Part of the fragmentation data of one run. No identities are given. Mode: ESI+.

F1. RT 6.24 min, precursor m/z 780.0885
strong (>30%): 772.5272 385.2733
medium (5-30%): 388.2617 631.5071
weak (<5%): 184.0728

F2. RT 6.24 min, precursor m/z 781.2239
strong (>30%): 772.5261 385.2736
medium (5-30%): 721.4775 184.0723 722.4828 598.4921 631.5059 759.5699 597.4844 388.2579

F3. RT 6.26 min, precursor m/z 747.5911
strong (>30%): 623.5001 184.0725
medium (5-30%): 185.0760

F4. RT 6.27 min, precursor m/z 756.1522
strong (>30%): 747.5697
medium (5-30%): 623.5007 184.0726

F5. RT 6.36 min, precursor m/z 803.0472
strong (>30%): 184.0752 649.5186 790.5751
medium (5-30%): 550.3286 605.5563 480.3471
weak (<5%): 339.2924

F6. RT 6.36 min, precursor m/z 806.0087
strong (>30%): 649.5163 790.5706 184.0748
medium (5-30%): 747.5815 605.5573 550.3325 802.5780 747.5569 480.3446
weak (<5%): 354.2831

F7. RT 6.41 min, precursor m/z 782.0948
strong (>30%): 760.5749 184.0744
medium (5-30%): 185.0774
weak (<5%): 759.5719 186.0789

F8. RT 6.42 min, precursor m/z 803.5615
strong (>30%): 782.5676
medium (5-30%): 760.5764 184.0746 781.5674
weak (<5%): 197.0822

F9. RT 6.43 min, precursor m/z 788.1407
strong (>30%): 774.5854 184.0742
medium (5-30%): 387.2899 185.0774 758.5662 388.2633 633.5248 186.0788
weak (<5%): 773.5846 774.5039

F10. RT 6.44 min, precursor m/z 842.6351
strong (>30%): 784.5835 834.6005 184.0746
medium (5-30%): 842.6334
weak (<5%): 657.5722

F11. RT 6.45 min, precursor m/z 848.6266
strong (>30%): 790.5728 784.5842
medium (5-30%): 184.0742 848.6201 834.5966 842.6338

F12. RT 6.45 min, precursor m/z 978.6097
strong (>30%): 784.5839 790.5730
medium (5-30%): 978.6098 184.0741 848.6229

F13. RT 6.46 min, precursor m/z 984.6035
strong (>30%): 784.5834 790.5711
medium (5-30%): 978.6163 184.0741 984.5985

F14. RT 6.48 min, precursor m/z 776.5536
strong (>30%): 718.5718 776.5574
medium (5-30%): 607.5065 635.5377 184.0735 577.5099 625.5165
weak (<5%): 279.2686

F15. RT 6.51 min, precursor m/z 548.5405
strong (>30%): 548.5357 264.2672
medium (5-30%): 530.5062
weak (<5%): 308.2983 282.2761

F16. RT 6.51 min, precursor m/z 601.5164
strong (>30%): 601.5158
medium (5-30%): 548.5394 264.2699
weak (<5%): 530.5344 95.0871 548.5091 252.2659 265.2587 282.2785 137.1345

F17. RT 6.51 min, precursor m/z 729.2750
strong (>30%): 601.5190 704.5482 563.4998 184.0732
medium (5-30%): 548.5324 704.5894 704.5117
weak (<5%): 264.2724 325.2693 264.2905

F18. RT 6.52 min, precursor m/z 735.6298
strong (>30%): 184.0745
medium (5-30%): 185.0771 733.2430

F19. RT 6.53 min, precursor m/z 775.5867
strong (>30%): 772.5835 184.0742 775.5903
weak (<5%): 185.0772 186.0776

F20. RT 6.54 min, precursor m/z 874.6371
strong (>30%): 775.5930 772.5833 816.5928 846.5987
medium (5-30%): 184.0737 786.4700 775.5419 874.6497
weak (<5%): 774.5790 367.1978

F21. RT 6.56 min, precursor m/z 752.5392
strong (>30%): 752.5378 607.5063
medium (5-30%): 387.2787 388.2819 386.2769 279.2673 366.2666 611.5225 365.2626 389.2845

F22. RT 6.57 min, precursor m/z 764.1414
strong (>30%): 752.5384
medium (5-30%): 387.2781 388.2834 607.5055 386.2753 611.5211 751.5338 389.2851 366.2683 365.2630

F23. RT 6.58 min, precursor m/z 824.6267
strong (>30%): 766.5712 184.0725
medium (5-30%): 752.5371
weak (<5%): 185.0754

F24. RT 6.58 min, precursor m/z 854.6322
strong (>30%): 824.6042 766.5721 796.5819
medium (5-30%): 184.0721 854.6290

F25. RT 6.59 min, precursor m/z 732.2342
strong (>30%): 184.0728
weak (<5%): 185.0758 713.5980 590.5190

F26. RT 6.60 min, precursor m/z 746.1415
strong (>30%): 732.6061 731.6021 184.0723
medium (5-30%): 185.0755

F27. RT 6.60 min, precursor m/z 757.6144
strong (>30%): 757.6173 184.0723 732.6042 731.6010 745.5889
medium (5-30%): 698.4789 746.5720
weak (<5%): 185.0763 574.4815 616.5305

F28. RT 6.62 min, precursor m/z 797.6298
strong (>30%): 184.0726 792.5872
medium (5-30%): 185.0751
weak (<5%): 754.4861 651.5312 795.0627 656.5037

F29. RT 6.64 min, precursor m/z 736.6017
strong (>30%): 184.0728 361.2737 364.2602 724.5263
medium (5-30%): 185.0756 583.5049 186.0766 266.2848 279.2672 203.1794

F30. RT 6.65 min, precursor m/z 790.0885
strong (>30%): 385.2725 390.2756
medium (5-30%): 774.5400 633.5220 292.2987
weak (<5%): 756.5222 184.0725 305.2825 354.2808 464.3094

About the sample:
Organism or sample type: Rattus norvegicus
Preparation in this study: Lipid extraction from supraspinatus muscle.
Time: 10 days after surgery
Setting: left shoulder
Health: rotator cuff tear
Material: supraspinatus muscle
Project: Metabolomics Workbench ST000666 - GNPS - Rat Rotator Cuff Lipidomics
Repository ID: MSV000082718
